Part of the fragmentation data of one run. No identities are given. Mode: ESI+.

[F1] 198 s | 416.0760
**50-100%** 111.0577 116.0558 149.9461
**10-50%** 81.0741 89.9478 100.0789 117.9709 119.0834 119.0935 132.0745 135.0851 148.0275 167.9558 178.9851 180.0022 197.0865 210.9613 212.9421 230.9667 233.1640 264.9916 266.0003

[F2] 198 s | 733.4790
**50-100%** 733.4810
**10-50%** 303.1464 347.1739 391.1996 435.2233
**0-10%** 215.0939 217.1085 259.1208 261.1346 304.1535 305.1622 306.1649 348.1783 349.1844 392.1987 393.2125 436.2343 437.2402 453.3311 523.2692 541.3813 585.3945

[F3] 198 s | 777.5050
**50-100%** 777.5053
**10-50%** 303.1435 347.1725 435.2250
**0-10%** 259.1214 261.1327 304.1498 305.1626 349.1925 391.2041 394.2198 436.2255 437.2354 455.8920 479.2542 481.2558 523.2968 523.4550 524.2453 524.2705 567.3069 569.3060

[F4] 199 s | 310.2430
**50-100%** 209.8783
**10-50%** 167.0661 210.8824 227.8866
**0-10%** 81.0713 93.0714 140.0552 141.0558 149.0295 165.1331 185.0687 192.8729 195.0583 211.8707 228.8899 229.8788 245.8990 270.2745 286.9091

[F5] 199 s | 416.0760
**50-100%** 119.0882
**10-50%** 91.0573 111.0573 116.0562 212.9499
**0-10%** 88.0230 100.0755 100.0847 119.0513 119.1152 121.0994 125.0486 128.0647 149.9480 156.1055 158.0615 159.1011 169.9771 210.9550 211.9454 236.9641 266.0043

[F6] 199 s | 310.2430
**50-100%** 209.8780
**10-50%** 167.0625 210.8826 211.8789 227.8927
**0-10%** 81.0738 91.0550 108.0873 111.0530 119.0924 138.0949 140.0457 158.0991 182.9259 185.0729 192.8764 224.0699 228.8907 245.9017 250.9012 266.0892 270.2507

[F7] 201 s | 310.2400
**50-100%** 209.8788
**10-50%** 210.8707 227.8892
**0-10%** 93.0664 109.0650 167.0674 185.0756 210.8901 211.8801 228.8797 245.8973 250.8979 250.9114

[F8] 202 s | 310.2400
**50-100%** 209.8781
**10-50%** 210.8826 227.8881
**0-10%** 88.0249 95.0486 96.0798 185.0674 191.0759 192.8693 209.9658 212.8973 228.8935 229.8878 245.8971 250.9081 277.2804

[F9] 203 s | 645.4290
**50-100%** 645.4297
**10-50%** 259.1226 303.1474 347.1722
**0-10%** 171.0667 174.1197 215.0962 226.0513 233.1326 260.1201 261.1388 304.1462 305.1602 348.1846 349.1909 391.2012 392.2161 393.2258 409.3036 435.2242 435.2524 436.2148

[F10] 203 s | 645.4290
**50-100%** 435.2287 645.4289
**10-50%** 215.0947 259.1202 303.1472 347.1717 391.2006
**0-10%** 188.0775 215.1144 235.1291 261.1393 270.0586 279.1215 289.1689 304.1500 305.1562 339.2389 349.1855 436.2299 437.2369 482.2889 541.3752

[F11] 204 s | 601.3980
**50-100%** 259.1202 303.1481 601.3986
**10-50%** 215.0916 261.1339 305.1636
**0-10%** 114.0944 128.0585 171.0678 216.0956 217.1064 254.2306 260.1223 347.1660 349.1977 356.1913 365.2725 391.2018 392.2076 393.2124 497.3426 563.4131

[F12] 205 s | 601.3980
**50-100%** 259.1208 303.1447
**10-50%** 215.0962 221.1116 261.1368 304.1458 347.1698 391.2020
**0-10%** 126.0937 158.1071 163.1291 177.9440 217.1101 230.1747 260.1158 260.1453 266.0685 305.1551 331.1682 351.2380 392.2004 497.3620

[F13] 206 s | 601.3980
**50-100%** 391.1970 601.4006
**10-50%** 259.1160 303.1467 347.1727 392.2012
**0-10%** 134.0935 148.0818 154.1596 215.0963 217.1105 227.1875 261.1287 261.1464 320.9028 321.6993 348.1851 349.1913 393.2015 435.1654 497.3518 498.3649

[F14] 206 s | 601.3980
**50-100%** 347.1733 391.1993 601.4006
**10-50%** 259.1169 303.1473 348.1740 392.1985 393.2114
**0-10%** 174.1302 210.0856 210.1058 226.0798 260.1217 261.1383 269.0425 304.1529 305.1436 349.1962 350.2353 372.1639 380.2455 394.2239

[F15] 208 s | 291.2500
**50-100%** 81.0737 105.0729
**10-50%** 77.0430 79.0566 91.0587 93.0737 95.0893 98.0994 107.0891 109.1033 121.1030
**0-10%** 84.0863 98.0522 119.0904 120.0851 123.1222 126.0941 135.1186 141.1034 147.1230 149.1347 175.1521

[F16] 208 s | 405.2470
**50-100%** 170.0996 305.1561
**10-50%** 128.0647 136.0661 171.1047 303.1391 304.1476 306.1631
**0-10%** 109.0866 118.0704 129.0745 137.0698 142.0689 155.0782 157.0929 168.0828 182.1220 196.1179 214.1207 247.0989 288.1225 348.8372

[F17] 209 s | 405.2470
**50-100%** 136.0647 170.1003 305.1559
**10-50%** 128.0660 171.1048 303.1391 304.1475 306.1596
**0-10%** 110.0602 129.0717 137.0687 143.0872 156.0982 168.0859 172.1190 174.1374 192.0552 196.1147 214.1246 290.1317 307.1621 339.1895

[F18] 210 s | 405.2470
**50-100%** 136.0646 170.0996 305.1548
**10-50%** 128.0654 303.1405 306.1604
**0-10%** 129.0711 132.0892 137.0636 143.0844 153.0721 169.0906 170.1478 171.1021 172.1186 174.1311 186.1329 231.1271 239.1368 288.1372 289.1268 304.1566

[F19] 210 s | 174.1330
**50-100%** 88.0254
**10-50%** 59.9913 115.0530 117.0612 132.0831 143.0735 144.0876 158.0999
**0-10%** 75.0237 89.0246 105.0689 106.0694 107.0491 116.0581 118.0656 127.0581 130.0689 131.0755 145.0866 156.0844 157.1075 159.1049

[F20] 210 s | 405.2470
**50-100%** 170.0993 305.1566
**10-50%** 136.0652 174.1207 303.1405 304.1457
**0-10%** 119.0465 128.0645 129.0746 136.0258 137.0713 157.0937 162.1317 163.0336 186.1314 276.1378 279.1574 288.1204 290.1407 306.1605 335.3676 371.2556

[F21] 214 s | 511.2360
**50-100%** 407.2249
**10-50%** 259.1224 408.2157
**0-10%** 91.0575 105.0730 108.9853 109.1058 115.0552 117.0732 127.0571 128.0646 129.0728 131.0905 133.1062 155.0872 165.0731 206.1159 241.0895 241.1794 242.0990 303.1499 409.2370

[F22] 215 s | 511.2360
**50-100%** 407.2265
**10-50%** 259.1225 408.2287
**0-10%** 81.0719 91.0575 93.0728 103.0557 105.0714 107.0526 117.0727 128.0642 129.0713 130.0785 133.1089 155.0879 169.1076 217.1268 241.0848 259.1061 261.1448 303.1445 409.2336

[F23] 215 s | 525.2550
**50-100%** 407.2257
**10-50%** 408.2260 409.2359
**0-10%** 105.0741 109.1004 115.0572 117.0712 128.0655 129.0680 131.0870 133.1018 143.0844 145.1048 157.1026 160.1145 165.0700 166.0808 217.1195 241.0940 329.1743 407.3301 407.8012

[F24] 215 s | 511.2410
**50-100%** 407.2254
**10-50%** 241.0883 408.2297
**0-10%** 91.0565 105.0730 117.0735 129.0702 131.0862 136.0658 143.0431 143.0912 153.0727 167.9962 213.0919 217.1258 259.1176 261.1367 303.1486 321.8432 328.1594 355.2174 409.2262

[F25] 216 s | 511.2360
**50-100%** 407.2260
**10-50%** 217.1228 259.1203 408.2276
**0-10%** 91.0567 105.0716 115.0572 117.0750 128.0642 129.0750 131.0903 133.0997 147.1238 155.0889 171.1188 213.0966 241.0883 242.1041 261.1404 310.1560 320.1588 409.2431

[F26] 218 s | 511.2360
**50-100%** 407.2305
**10-50%** 129.0729 136.0636 155.0968 174.1277 241.0970 259.1198 408.2279
**0-10%** 91.0592 97.0805 114.0949 128.0641 184.1130 192.0011 200.2059 221.2064 223.1514 245.8632 285.2653 357.2378 386.9352 428.2782

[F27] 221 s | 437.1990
**50-100%** 437.2014
**10-50%** 105.0354 131.0905 136.0647 174.1383 176.1256 204.1444 261.0715 284.1641 331.2198
**0-10%** 107.0539 111.0585 146.0021 154.1705 179.1225 182.1093 210.1257 212.0827 226.1238 275.1090 345.2059 398.8375

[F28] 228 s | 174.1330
**50-100%** 117.0606 130.0699 144.0850
**10-50%** 77.0372 91.0577 116.0640 118.0669 127.0567 131.0767 132.0861 143.0751 145.0903 158.1008 159.1105
**0-10%** 77.0456 92.9967 115.0584 120.0852 128.0632 133.0882 142.0679 146.0997

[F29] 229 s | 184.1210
**50-100%** 108.0845
**10-50%** 91.0563 92.0521 93.0605 94.0707 115.0582 118.0645 120.0841 121.0924 131.0683 144.0864 171.0942
**0-10%** 90.0513 95.0725 104.0591 106.0683 109.0936 110.0977 130.0768 154.0675 157.0889 168.0880

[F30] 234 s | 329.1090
**50-100%** 133.0706 209.8789 268.0795
**10-50%** 108.0226 118.0428 132.0654 135.0513 135.0938 137.0232 148.0639 158.0984 169.0706 175.0983 184.0890 227.8885 228.8916 229.8743 269.0828 286.0790 296.0710
**0-10%** 210.8699 297.0757

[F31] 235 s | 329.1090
**50-100%** 209.8783 268.0782
**10-50%** 108.0250 128.0619 133.0679 135.0954 136.0220 210.8774 211.8781 227.8859 228.8965 229.8909 240.0876 241.0530 269.0811 296.0712
**0-10%** 131.0599 134.0744 181.0710 197.0636 210.8955 270.0640

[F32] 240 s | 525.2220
**50-100%** 117.0572 173.1006 465.1932
**10-50%** 128.0616 131.0768 134.1036 135.0843 136.0606 149.0308 153.0709 155.0878 174.1347 191.1130 200.1352 407.2108 407.2386 408.2275 466.2032 525.2194
**0-10%** 105.0686 133.1019 405.7937

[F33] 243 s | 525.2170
**50-100%** 117.0564 465.1988 525.2210
**10-50%** 118.0609 135.0839 137.0911 145.0932 173.0993 173.1137 303.1283 407.2206 446.1957 466.1961
**0-10%** 107.0525 124.0788 133.1017 145.0631 174.1027 197.9887 408.2564 425.7897 467.1856

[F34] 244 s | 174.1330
**50-100%** 130.0677 144.0838
**10-50%** 77.0404 91.0584 117.0622 118.0681 128.0654 131.0725 132.0837 143.0759 145.0871 158.1000
**0-10%** 92.0618 103.0564 104.0546 106.0696 115.0590 116.0685 118.0783 127.0597 128.0500 157.0954

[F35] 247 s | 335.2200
**50-100%** 135.0839 162.0959
**10-50%** 94.0694 106.0686 118.0648 119.0775 134.0999 136.0883 144.0845 158.1017 184.1128 198.1325 199.1399 263.1213 276.9048 290.1378 303.1564 305.1743 307.1695 335.2166
**0-10%** 107.0484 304.1562

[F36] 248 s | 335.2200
**50-100%** 106.0677 134.1007 135.0844 162.0941 305.1726
**10-50%** 81.0712 107.0492 119.0775 130.0645 135.0139 135.0941 158.0991 170.0942 171.1072 198.9613 199.1456 276.9042 291.1576 303.1536 319.1754 319.1945 335.2151

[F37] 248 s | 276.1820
**50-100%** 103.0573 105.0754 132.9095 133.9152 149.9112 184.1155
**10-50%** 55.9350 79.0582 105.0681 106.0752 130.0738 143.8238 150.9189 151.9265 157.0988 169.0922 170.0951 172.1233 201.0447 202.0840 232.1181
**0-10%** 121.0333

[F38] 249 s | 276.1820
**50-100%** 105.0717
**10-50%** 91.0573 103.0576 106.0772 132.9081 133.9161 149.9108 150.9165 151.9271 157.0873 167.9188 170.1016 171.1001 172.1187 184.1179
**0-10%** 77.0407 81.0729 131.9203 151.9118 156.0725 167.9301 276.1850

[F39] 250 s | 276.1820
**50-100%** 105.0725
**10-50%** 79.0589 103.0575 106.0759 132.9066 133.9152 149.9116 150.9152 157.0879 167.9229 169.0951 170.1017 184.1149
**0-10%** 77.0435 83.0494 105.9587 156.0827 168.9361 172.1156 177.8997 201.0542 276.1799

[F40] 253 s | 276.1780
**50-100%** 133.9169 149.9086
**10-50%** 79.0576 105.0729 119.0887 132.9042 134.9055 150.9182 151.9272 165.9145 167.9220 201.0450
**0-10%** 103.0586 106.0808 120.9566 121.0650 130.9134 131.0764 152.9156 158.0960 177.0840 248.0622

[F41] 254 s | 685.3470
**50-100%** 135.0840
**10-50%** 107.0517 173.0993
**0-10%** 95.0503 117.0720 133.0677 136.0869 145.0670 147.0850 161.0978 191.1102 209.1225 325.1832 457.2458

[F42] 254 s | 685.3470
**50-100%** 135.0838
**10-50%** 107.0534 173.1000 209.1208
**0-10%** 136.0875 147.0857 233.1220 325.1875 457.2415 458.2442

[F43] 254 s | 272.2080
**50-100%** 158.1013 184.1172 198.1332 199.1400 200.1487 214.1648
**10-50%** 130.0693 132.0860 144.0842 157.0928 159.1063 170.1025 171.1099 172.1163 174.1333 185.1235 186.1289 215.1706
**0-10%** 131.0806 145.0918 173.1260 201.1552

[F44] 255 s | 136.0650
**50-100%** 92.0290 119.0383
**10-50%** 120.0408
**0-10%** 67.0347 80.9804 87.0289 91.1053 92.0557 109.0542 116.0458 119.1168 136.0663

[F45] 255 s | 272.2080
**50-100%** 158.1003 184.1165 198.1322 199.1393 200.1472 214.1647
**10-50%** 130.0690 132.0832 143.0772 144.0885 156.0871 157.0924 159.1062 171.1081 172.1165 174.1322 185.1246 201.1508 215.1688
**0-10%** 142.0793 170.1004 173.1215

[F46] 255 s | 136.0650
**50-100%** 92.0297 119.0393
**10-50%** 65.0177
**0-10%** 56.0157 78.0425 80.9764 89.0434 94.0457 109.0487 120.0344

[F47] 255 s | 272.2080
**50-100%** 184.1176 198.1324 199.1407 200.1472 214.1620
**10-50%** 130.0672 132.0856 142.0793 157.0947 158.1011 159.1080 171.1079 172.1144 173.1195 174.1314 185.1225 186.1297 215.1702 272.2064
**0-10%** 144.0870 156.0859 170.1021

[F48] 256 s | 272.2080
**50-100%** 184.1165 198.1330 199.1379 200.1469
**10-50%** 132.0854 144.0829 157.0930 158.1007 170.1016 171.1098 172.1169 174.1328 185.1240 214.1637 215.1695
**0-10%** 141.0666 147.0986 159.1022 173.1267 187.1379 197.1241 201.1507

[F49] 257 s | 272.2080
**50-100%** 184.1181 198.1326 199.1410 200.1459
**10-50%** 130.0684 132.0804 143.0787 144.0830 152.0658 157.0928 158.0992 170.1006 171.1072 172.1154 174.1311 185.1209 214.1633 215.1710
**0-10%** 156.0885 159.1026 173.1241 175.1376

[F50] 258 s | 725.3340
**50-100%** 725.3394
**0-10%** 111.0305 119.0839 121.1015 133.0676 174.1270 211.0834 245.1362 279.1006 304.2408 418.1167 452.7372 455.3006 543.1677 552.2064 574.2562 608.2698 617.5961 654.7305 659.2935 663.5609 676.5240

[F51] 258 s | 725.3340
**50-100%** 725.3305
**0-10%** 87.0263 110.0788 135.0868 165.0695 170.0975 293.1269 314.1753 336.4177 394.1853 395.1789 430.2625 432.2774 436.2275 441.3303 449.1662 489.3114 496.0616 583.3541 609.3142 636.2748 656.7019

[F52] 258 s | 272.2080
**50-100%** 157.0948 158.0968 170.1014 184.1136 198.1294 199.1420 200.1469 214.1671
**10-50%** 120.1331 130.0677 132.0835 143.0851 156.0802 171.1105 172.1163 173.1199 174.1335 175.9194 201.1578 208.1574 215.1731 226.1602

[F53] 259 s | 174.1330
**50-100%** 130.0675 144.0846
**10-50%** 86.0144 91.0573 103.0541 115.0563 117.0655 118.0673 119.0444 132.0847 141.0752 143.0730 145.0860 158.1052 159.1062 174.1343
**0-10%** 65.0340 90.0492 115.1416 117.0791 120.0792 146.1027

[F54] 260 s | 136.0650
**50-100%** 119.0409
**10-50%** 77.0131 80.9796 92.0266
**0-10%** 67.0337 91.0607 93.0627 94.0379 114.0437

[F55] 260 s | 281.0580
**50-100%** 144.0847
**10-50%** 115.0588 117.0758 143.0764 145.0898
**0-10%** 77.0423 87.0048 91.0598 96.0835 108.0816 118.0688 120.9557 127.0567 128.0710 159.1050 167.0767 168.0831 198.9279 199.9270 207.9957 222.1394 223.1232

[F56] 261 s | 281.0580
**50-100%** 144.0843
**10-50%** 117.0744 143.0766
**0-10%** 96.0831 106.0680 108.0863 115.0562 117.0584 127.0561 128.0499 145.0876 237.1400

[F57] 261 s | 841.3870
**50-100%** 841.3894
**0-10%** 107.0541 117.0545 140.0494 148.0347 209.1216 275.1175 341.1765 384.1972 388.2786 476.2061 496.9919 498.2381 545.2159 602.3131 671.2396 709.2990 781.3634 782.3701 783.3954 798.6056 813.5938

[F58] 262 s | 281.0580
**50-100%** 144.0845
**10-50%** 117.0732 143.0757
**0-10%** 91.0574 96.0835 108.0830 115.0581 116.0658 127.0574 128.0540 145.0876

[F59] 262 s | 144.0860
**50-100%** 62.9321
**10-50%** 64.9308 89.0423 103.9585 105.9566 115.0505
**0-10%** 65.0450 78.9837 79.0556 87.0746 91.0527 92.0558 103.0578 115.0590 115.0651 116.0618 117.0604 117.0747 118.0610 118.0796 127.0499 144.0826

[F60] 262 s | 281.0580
**50-100%** 144.0847
**10-50%** 117.0714 143.0766
**0-10%** 96.0843 108.0847 115.0578 118.0754 127.0573 128.0570 145.0882

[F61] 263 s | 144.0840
**50-100%** 62.9305 103.9578
**10-50%** 62.9367 64.9280 65.0345 79.0585 90.0479 105.9539 115.0569 117.0749 118.0612 142.0686
**0-10%** 89.0433 104.9574 106.9596 116.0582 126.0479 127.0582 128.0645

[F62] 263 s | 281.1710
**50-100%** 144.0846
**10-50%** 117.0719 143.0758
**0-10%** 96.0838 115.0576 118.0705 127.0584 128.0547 142.0669 145.0888

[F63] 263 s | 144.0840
**50-100%** 62.9320 64.9305 105.9526
**10-50%** 77.0402 91.0591 103.9522 103.9611 104.9624 115.0592 116.0640 117.0595 142.0702
**0-10%** 89.0351 89.0405 89.0462 102.0468 103.0599 127.0516 127.0625 129.0734 141.0647 144.0800

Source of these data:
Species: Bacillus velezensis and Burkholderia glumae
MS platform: Xevo G2 Q-Tof
Preparation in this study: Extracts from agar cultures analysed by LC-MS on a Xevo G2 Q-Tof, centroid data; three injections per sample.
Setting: co-culture zone, B. velezensis side
Treatment: co-culture with B. glumae
Study: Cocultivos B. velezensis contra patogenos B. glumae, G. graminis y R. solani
